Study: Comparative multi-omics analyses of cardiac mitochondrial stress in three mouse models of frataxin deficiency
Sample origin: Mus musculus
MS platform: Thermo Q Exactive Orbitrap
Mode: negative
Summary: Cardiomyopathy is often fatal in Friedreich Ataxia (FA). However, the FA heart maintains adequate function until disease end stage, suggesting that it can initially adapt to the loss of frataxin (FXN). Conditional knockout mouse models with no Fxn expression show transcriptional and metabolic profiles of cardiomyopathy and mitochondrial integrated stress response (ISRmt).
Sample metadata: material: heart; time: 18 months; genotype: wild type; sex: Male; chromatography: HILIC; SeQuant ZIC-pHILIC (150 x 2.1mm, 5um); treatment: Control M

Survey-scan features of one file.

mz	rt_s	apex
226.012	534	9.9e4
138.031	534	4.7e4
201.088	534	3.8e4
191.035	534	2.3e4
217.119	534	2.3e4
119.030	534	2.3e4
207.044	534	1.8e4
206.046	534	1.7e4
300.143	534	1.6e4
135.030	536	7.3e4
209.030	536	7.0e4
362.130	536	5.3e4
169.098	536	4.1e4
171.077	536	3.6e4
181.062	536	2.7e4
192.023	536	2.7e4
129.970	536	2.4e4
208.119	536	2.3e4
182.013	536	2.3e4
173.056	536	2.0e4
172.025	536	1.9e4
206.030	536	1.9e4
166.026	536	1.6e4
378.108	537	7.7e4
130.014	537	4.0e4
248.095	537	3.9e4
155.082	537	3.3e4
308.116	537	2.8e4
455.084	537	2.2e4
160.040	537	2.1e4
173.118	537	1.8e4
211.036	537	1.7e4
341.171	538	7.0e4
259.013	538	5.5e4
343.187	538	3.0e4
423.175	538	2.5e4
177.048	538	2.4e4
201.113	538	2.2e4
217.014	538	2.2e4
165.041	538	1.3e4
